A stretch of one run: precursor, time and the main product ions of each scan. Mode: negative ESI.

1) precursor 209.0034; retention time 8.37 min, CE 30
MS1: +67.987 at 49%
mz I(rel)
76.9686 6
84.1011 4
126.9999 100
141.0153 22
166.9817 6
172.9575 5

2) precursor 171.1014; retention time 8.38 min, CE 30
mz I(rel)
89.0229 25
125.9371 5
127.1112 9
171.1012 100

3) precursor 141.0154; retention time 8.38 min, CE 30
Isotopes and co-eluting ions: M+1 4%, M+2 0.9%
mz I(rel)
77.5416 77
84.0666 90
87.7591 100
91.7135 81

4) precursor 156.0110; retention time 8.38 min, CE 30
mz I(rel)
78.9716 1
79.9796 2
92.0490 43
156.0109 100

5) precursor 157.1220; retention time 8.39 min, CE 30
mz I(rel)
75.0073 22
88.0001 2
89.0227 5
93.0525 5
96.9746 3
98.9376 22
113.0955 4
113.9247 77
157.1218 100

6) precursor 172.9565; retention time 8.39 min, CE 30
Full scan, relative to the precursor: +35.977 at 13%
mz I(rel)
76.9684 2
154.9458 100
154.9770 1
172.9565 21

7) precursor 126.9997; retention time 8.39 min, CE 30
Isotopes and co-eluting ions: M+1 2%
mz I(rel)
79.1112 100

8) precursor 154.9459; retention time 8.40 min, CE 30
mz I(rel)
72.9914 9
73.0277 1
154.9459 100

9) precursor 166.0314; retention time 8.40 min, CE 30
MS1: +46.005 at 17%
mz I(rel)
79.8446 100
95.1305 92

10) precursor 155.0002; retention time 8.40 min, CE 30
mz I(rel)
72.9916 100
73.0282 13
129.0628 10

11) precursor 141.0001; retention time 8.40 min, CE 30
mz I(rel)
101.5077 100
139.4617 84

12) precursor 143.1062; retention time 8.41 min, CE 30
mz I(rel)
75.6744 25
80.3375 20
143.1068 100

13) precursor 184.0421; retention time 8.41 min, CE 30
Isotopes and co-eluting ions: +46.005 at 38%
mz I(rel)
76.9684 5
94.9788 1
166.0317 12
182.0272 2
184.0423 100

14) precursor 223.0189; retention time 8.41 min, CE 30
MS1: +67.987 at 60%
mz I(rel)
99.0046 4
141.0154 100
141.0516 4

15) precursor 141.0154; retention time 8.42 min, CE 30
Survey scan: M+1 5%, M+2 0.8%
mz I(rel)
80.9991 81
87.0248 80
102.0499 83
103.9393 84
104.1204 79
105.1189 90
105.8996 78
106.9936 100
109.0558 82
119.0486 70
126.9230 82
126.9689 85
131.0269 74
133.8852 86

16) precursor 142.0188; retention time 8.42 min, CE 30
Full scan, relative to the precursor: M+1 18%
mz I(rel)
89.8059 100
112.8134 85
130.9814 88

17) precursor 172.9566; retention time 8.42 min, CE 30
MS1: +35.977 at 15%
mz I(rel)
76.9685 2
154.9458 100
172.9565 20

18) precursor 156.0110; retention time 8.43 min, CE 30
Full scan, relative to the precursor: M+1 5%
mz I(rel)
78.9717 2
79.9797 3
92.0490 44
109.9995 1
156.0110 100

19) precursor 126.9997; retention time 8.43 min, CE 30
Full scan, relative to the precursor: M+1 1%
mz I(rel)
76.0601 100
95.3559 92

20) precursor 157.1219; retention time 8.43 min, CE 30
mz I(rel)
75.0070 13
89.0228 4
93.0523 5
98.9376 15
113.0955 3
113.9247 69
121.8722 2
157.1219 100

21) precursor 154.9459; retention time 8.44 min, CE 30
mz I(rel)
72.9916 8
74.9594 1
94.9796 1
95.0752 1
137.0577 1
154.9458 100

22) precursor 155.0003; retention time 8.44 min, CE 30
mz I(rel)
72.9916 100
95.6721 12
115.3340 11

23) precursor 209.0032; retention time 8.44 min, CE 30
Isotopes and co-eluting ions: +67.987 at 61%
mz I(rel)
93.9621 5
123.1205 5
126.9997 100
132.1738 5
141.0160 22
166.9823 8
172.9563 8
191.0545 6
203.0175 8

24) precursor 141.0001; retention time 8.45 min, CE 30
mz I(rel)
81.7258 95
82.9949 84
91.9510 100
96.8302 79
131.0889 97

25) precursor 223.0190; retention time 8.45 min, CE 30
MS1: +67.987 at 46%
mz I(rel)
99.0048 4
103.0529 1
116.9711 1
141.0153 100
141.0524 5
151.1515 1

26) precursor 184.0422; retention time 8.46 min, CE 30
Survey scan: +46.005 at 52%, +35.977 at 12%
mz I(rel)
76.9685 5
86.0734 1
94.9790 4
97.9877 1
136.8638 1
166.0315 11
182.0270 2
184.0422 100

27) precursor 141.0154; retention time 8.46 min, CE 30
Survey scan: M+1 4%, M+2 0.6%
mz I(rel)
71.0698 100
78.8919 80
82.9972 86
85.0388 87
87.0290 96
101.0870 87
102.8801 94
106.8643 94
108.0771 86
110.8543 92
114.9050 95
130.0659 97
138.0071 82
141.0186 88

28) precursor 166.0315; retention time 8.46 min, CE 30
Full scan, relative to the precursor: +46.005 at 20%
mz I(rel)
124.8618 100
154.0816 98

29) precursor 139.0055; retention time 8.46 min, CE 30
mz I(rel)
96.9584 100
99.9939 7
139.0053 30

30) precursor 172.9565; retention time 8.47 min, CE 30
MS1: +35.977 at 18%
mz I(rel)
76.9684 2
154.9458 100
172.9565 20

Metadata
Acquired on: Thermo Q Exactive Plus Orbitrap
Method: CSH, negative mode
Run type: pooled QC
This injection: material: Jejunum
Data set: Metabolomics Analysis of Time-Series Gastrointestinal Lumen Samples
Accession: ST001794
